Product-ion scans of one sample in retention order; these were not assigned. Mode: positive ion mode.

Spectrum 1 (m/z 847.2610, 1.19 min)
159.033 / 54.1, 229.031 / 100.0, 238.042 / 37.4, 253.027 / 92.5, 254.030 / 38.1, 255.045 / 26.3, 271.033 / 88.1, 400.050 / 24.9, 417.066 / 70.0, 435.082 / 37.6

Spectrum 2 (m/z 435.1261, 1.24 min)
55.052 / 73.8, 88.021 / 100.0, 93.067 / 52.8, 144.089 / 45.1, 147.038 / 41.8, 155.083 / 53.5, 170.116 / 52.0, 181.095 / 38.6, 190.118 / 48.2, 248.117 / 40.2

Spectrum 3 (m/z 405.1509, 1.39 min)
55.048 / 73.7, 69.024 / 72.1, 85.016 / 67.9, 95.041 / 85.4, 105.056 / 96.3, 107.037 / 100.0, 121.048 / 82.4, 123.030 / 61.6, 162.045 / 82.5, 164.050 / 64.3

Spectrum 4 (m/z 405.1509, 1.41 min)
53.030 / 61.6, 55.048 / 57.2, 59.981 / 58.2, 69.024 / 54.5, 74.924 / 53.9, 77.030 / 59.1, 108.041 / 68.5, 109.054 / 100.0, 117.057 / 94.8, 123.029 / 61.3

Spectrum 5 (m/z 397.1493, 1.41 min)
65.029 / 14.8, 77.029 / 18.5, 92.039 / 40.4, 104.037 / 18.8, 120.031 / 64.8, 130.013 / 20.2, 132.030 / 13.3, 147.038 / 100.0, 148.033 / 15.3, 187.062 / 13.1

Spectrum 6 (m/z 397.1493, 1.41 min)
92.039 / 34.7, 104.037 / 23.1, 119.044 / 31.9, 120.029 / 51.8, 129.028 / 19.6, 130.014 / 23.2, 132.028 / 18.3, 147.038 / 100.0, 148.022 / 19.6, 148.041 / 25.2

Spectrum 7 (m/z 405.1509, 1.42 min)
57.027 / 65.3, 67.046 / 68.7, 91.043 / 100.0, 107.071 / 46.0, 119.068 / 73.2, 131.066 / 42.2, 145.046 / 46.7, 149.076 / 57.1, 172.091 / 52.7, 200.078 / 43.7

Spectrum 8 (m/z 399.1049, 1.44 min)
53.032 / 50.3, 92.039 / 58.2, 111.064 / 48.9, 128.042 / 65.9, 129.049 / 81.5, 142.059 / 53.7, 148.034 / 65.8, 168.013 / 100.0, 169.998 / 55.9, 187.013 / 49.2

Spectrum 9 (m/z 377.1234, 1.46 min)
77.038 / 43.6, 92.049 / 25.4, 102.033 / 20.8, 104.049 / 27.2, 120.046 / 16.1, 130.028 / 35.4, 130.062 / 24.3, 147.054 / 100.0, 158.058 / 14.4, 185.067 / 16.7

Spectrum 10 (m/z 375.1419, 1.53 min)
59.984 / 100.0, 67.043 / 25.4, 88.014 / 41.8, 123.009 / 23.0, 128.048 / 27.6, 129.053 / 25.7, 142.064 / 24.5, 218.045 / 24.9, 243.004 / 41.4, 245.983 / 23.7

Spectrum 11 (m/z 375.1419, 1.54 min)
55.048 / 32.0, 59.983 / 100.0, 77.031 / 36.5, 88.011 / 32.3, 107.038 / 26.2, 129.052 / 21.4, 167.067 / 23.6, 198.077 / 23.8, 231.076 / 21.5, 262.985 / 26.1

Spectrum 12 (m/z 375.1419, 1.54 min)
58.057 / 62.7, 59.984 / 64.6, 65.030 / 31.4, 88.012 / 100.0, 143.074 / 31.7, 156.077 / 30.1, 158.050 / 33.7, 162.109 / 40.8, 164.007 / 54.9, 329.042 / 36.9

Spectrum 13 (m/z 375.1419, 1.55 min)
57.064 / 21.4, 59.985 / 100.0, 72.037 / 11.8, 73.003 / 15.9, 88.011 / 36.6, 93.055 / 26.1, 143.058 / 11.9, 167.045 / 12.9, 262.988 / 19.9, 288.049 / 13.6

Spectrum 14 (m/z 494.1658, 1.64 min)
60.002 / 43.9, 72.058 / 33.5, 88.038 / 100.0, 116.075 / 36.0, 191.035 / 11.3, 206.058 / 8.0, 248.109 / 8.3, 276.137 / 16.4, 308.166 / 8.2, 346.156 / 7.9

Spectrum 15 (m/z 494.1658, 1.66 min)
59.990 / 70.8, 72.044 / 18.5, 72.078 / 9.0, 88.021 / 100.0, 116.053 / 21.4, 117.050 / 9.4, 190.998 / 11.7, 192.000 / 12.7, 304.080 / 8.3, 306.055 / 10.8

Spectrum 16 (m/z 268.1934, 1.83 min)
65.038 / 29.6, 66.046 / 45.2, 77.037 / 56.8, 80.049 / 47.7, 91.053 / 55.2, 107.060 / 49.6, 118.064 / 79.0, 166.064 / 25.6, 167.071 / 100.0, 168.078 / 44.6

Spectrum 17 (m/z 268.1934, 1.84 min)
65.038 / 26.2, 77.038 / 51.4, 80.049 / 53.6, 91.053 / 30.2, 107.059 / 27.3, 117.057 / 25.1, 118.065 / 54.7, 166.064 / 22.9, 167.073 / 100.0, 168.079 / 59.3

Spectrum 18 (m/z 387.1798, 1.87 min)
51.018 / 3.0, 53.033 / 2.9, 77.030 / 48.3, 79.045 / 39.5, 91.045 / 7.9, 103.042 / 24.4, 105.058 / 100.0, 106.062 / 14.1, 117.056 / 3.6, 119.035 / 3.0

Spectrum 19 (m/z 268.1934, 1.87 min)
66.038 / 24.1, 77.029 / 61.0, 80.040 / 33.9, 91.043 / 58.2, 118.050 / 82.5, 127.039 / 18.1, 129.051 / 22.9, 166.046 / 16.7, 167.054 / 100.0, 168.060 / 57.5

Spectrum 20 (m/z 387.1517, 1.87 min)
51.015 / 5.7, 77.030 / 35.1, 79.045 / 47.0, 80.048 / 6.3, 91.043 / 9.3, 103.041 / 17.4, 105.058 / 100.0, 106.061 / 10.9, 116.049 / 13.3, 119.072 / 7.3

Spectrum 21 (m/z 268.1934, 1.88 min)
77.030 / 100.0, 80.040 / 25.0, 91.043 / 62.5, 117.043 / 32.3, 118.051 / 48.4, 139.037 / 24.3, 140.032 / 26.9, 166.044 / 33.5, 167.053 / 72.8, 168.062 / 70.8

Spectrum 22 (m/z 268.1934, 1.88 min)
65.030 / 26.7, 77.028 / 27.1, 91.043 / 38.1, 117.042 / 50.6, 118.052 / 81.0, 128.047 / 25.7, 166.042 / 26.2, 167.054 / 100.0, 168.059 / 40.0, 183.066 / 28.7

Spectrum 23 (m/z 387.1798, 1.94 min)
51.017 / 4.0, 65.030 / 2.3, 77.030 / 40.4, 78.032 / 3.0, 79.045 / 36.1, 91.044 / 5.5, 93.058 / 3.5, 103.042 / 22.0, 105.058 / 100.0, 106.061 / 5.7

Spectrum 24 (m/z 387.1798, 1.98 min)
51.016 / 4.4, 65.030 / 7.3, 77.030 / 43.8, 79.045 / 30.6, 88.010 / 2.7, 91.042 / 5.9, 103.042 / 15.4, 104.050 / 3.6, 105.058 / 100.0, 106.059 / 5.6

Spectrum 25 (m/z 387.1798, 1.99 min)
51.032 / 3.0, 65.050 / 2.5, 77.052 / 45.5, 78.055 / 4.6, 79.067 / 43.7, 80.072 / 3.2, 91.070 / 2.5, 103.072 / 18.9, 105.088 / 100.0, 106.091 / 6.6

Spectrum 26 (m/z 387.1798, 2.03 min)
51.018 / 7.5, 53.033 / 3.4, 77.030 / 47.5, 79.045 / 43.5, 80.048 / 3.0, 91.044 / 8.9, 103.043 / 24.1, 105.059 / 100.0, 106.061 / 15.1, 119.035 / 3.7

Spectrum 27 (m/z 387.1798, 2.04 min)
51.017 / 9.4, 77.029 / 44.9, 78.034 / 7.0, 79.045 / 37.9, 80.050 / 2.4, 91.044 / 9.6, 103.042 / 25.9, 104.045 / 4.5, 105.058 / 100.0, 106.061 / 6.6

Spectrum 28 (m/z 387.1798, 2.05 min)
55.048 / 1.6, 77.029 / 41.1, 78.034 / 1.3, 79.045 / 35.4, 91.043 / 11.6, 92.051 / 1.2, 103.043 / 14.3, 104.046 / 3.1, 105.058 / 100.0, 106.059 / 6.6

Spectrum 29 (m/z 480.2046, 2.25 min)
72.044 / 100.0, 73.046 / 13.1, 88.020 / 5.3, 94.040 / 1.8, 100.074 / 22.7, 134.068 / 2.8, 135.078 / 5.4, 145.060 / 1.6, 149.042 / 1.7, 173.061 / 2.4

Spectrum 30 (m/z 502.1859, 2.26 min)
72.044 / 100.0, 72.080 / 4.6, 100.073 / 26.7, 118.061 / 5.3, 132.080 / 5.7, 159.079 / 7.6, 159.105 / 5.7, 171.103 / 7.0, 171.115 / 5.3, 174.129 / 13.3

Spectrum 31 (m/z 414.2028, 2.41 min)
59.990 / 85.3, 141.977 / 26.7, 166.064 / 37.6, 186.034 / 47.6, 212.038 / 33.7, 213.051 / 29.8, 239.057 / 46.6, 240.068 / 100.0, 245.016 / 38.3, 273.043 / 28.3

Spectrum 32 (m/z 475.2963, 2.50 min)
51.030 / 7.1, 57.079 / 100.0, 77.051 / 52.1, 91.070 / 18.2, 95.065 / 11.5, 117.088 / 6.5, 152.087 / 8.0, 153.094 / 7.4, 175.042 / 6.5, 251.089 / 14.3

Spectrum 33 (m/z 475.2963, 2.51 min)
57.080 / 100.0, 58.083 / 10.3, 77.051 / 49.3, 91.069 / 18.8, 95.063 / 8.6, 132.113 / 8.9, 153.092 / 17.6, 175.043 / 7.4, 233.077 / 7.3, 251.088 / 8.5

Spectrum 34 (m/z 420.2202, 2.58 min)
55.018 / 3.5, 57.069 / 38.0, 65.038 / 20.0, 67.054 / 100.0, 68.057 / 2.8, 95.047 / 10.5, 107.081 / 2.7, 119.034 / 3.1, 147.073 / 4.9, 181.082 / 3.8

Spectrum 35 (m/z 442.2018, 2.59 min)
57.045 / 100.0, 58.049 / 10.8, 67.026 / 13.2, 69.041 / 11.9, 84.006 / 11.6, 166.999 / 18.1, 168.009 / 11.9, 181.009 / 11.4, 200.061 / 11.0, 341.992 / 10.9

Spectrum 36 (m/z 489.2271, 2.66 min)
57.068 / 2.6, 69.033 / 3.7, 77.038 / 12.2, 79.054 / 15.6, 91.053 / 13.7, 103.052 / 4.6, 105.069 / 100.0, 106.072 / 13.5, 119.048 / 6.9, 128.063 / 2.3

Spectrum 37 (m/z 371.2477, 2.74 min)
157.087 / 15.6, 158.095 / 7.7, 182.095 / 9.1, 184.111 / 12.8, 323.150 / 3.6, 325.164 / 7.0, 326.178 / 3.6, 339.185 / 100.0, 340.189 / 27.7, 341.192 / 3.1

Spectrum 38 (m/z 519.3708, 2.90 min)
57.070 / 100.0, 77.036 / 5.4, 91.053 / 8.8, 105.069 / 5.2, 132.088 / 5.9, 147.115 / 19.2, 156.020 / 25.2, 174.030 / 17.2, 250.062 / 78.8, 251.068 / 11.7

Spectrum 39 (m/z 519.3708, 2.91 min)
55.056 / 4.1, 57.070 / 100.0, 58.073 / 5.5, 77.038 / 10.9, 91.053 / 5.5, 147.114 / 6.4, 156.019 / 26.1, 174.030 / 12.8, 250.062 / 53.6, 251.066 / 4.3

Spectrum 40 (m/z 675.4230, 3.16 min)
69.031 / 34.9, 83.051 / 32.9, 93.067 / 37.9, 107.081 / 66.1, 108.085 / 32.3, 119.086 / 100.0, 135.091 / 87.7, 174.122 / 66.6, 174.136 / 43.6, 411.272 / 58.5

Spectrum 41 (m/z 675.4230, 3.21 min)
57.068 / 33.5, 73.026 / 22.4, 105.070 / 36.1, 111.038 / 17.3, 121.063 / 29.3, 142.076 / 18.5, 150.031 / 16.2, 174.125 / 100.0, 175.126 / 19.5, 347.103 / 17.1

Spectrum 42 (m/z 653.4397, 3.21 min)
77.038 / 10.4, 79.053 / 11.7, 81.068 / 2.3, 91.054 / 2.0, 103.055 / 2.6, 105.070 / 100.0, 106.072 / 10.3, 119.048 / 3.6, 119.083 / 1.8, 133.101 / 1.5

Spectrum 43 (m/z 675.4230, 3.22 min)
57.070 / 36.3, 79.056 / 28.9, 83.083 / 33.2, 107.052 / 24.8, 119.084 / 28.9, 130.063 / 28.6, 135.115 / 22.3, 174.127 / 100.0, 261.137 / 27.6, 276.168 / 32.6

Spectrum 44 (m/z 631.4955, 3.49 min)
57.070 / 100.0, 147.119 / 10.5, 170.033 / 14.2, 184.047 / 9.5, 250.062 / 66.6, 306.123 / 97.1, 307.128 / 20.9, 362.186 / 35.1, 363.191 / 8.3, 418.238 / 7.7

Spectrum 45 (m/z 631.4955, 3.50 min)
57.070 / 100.0, 147.116 / 13.6, 170.033 / 8.5, 226.093 / 9.2, 250.061 / 56.4, 251.061 / 9.0, 268.141 / 7.1, 306.123 / 62.1, 307.127 / 8.0, 362.183 / 36.5

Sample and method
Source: Antarctic bacteria
Acquired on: Agilent QTOF
Study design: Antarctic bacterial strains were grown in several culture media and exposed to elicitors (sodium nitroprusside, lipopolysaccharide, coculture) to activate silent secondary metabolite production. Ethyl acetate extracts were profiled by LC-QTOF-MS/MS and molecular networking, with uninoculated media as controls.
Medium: ES
Data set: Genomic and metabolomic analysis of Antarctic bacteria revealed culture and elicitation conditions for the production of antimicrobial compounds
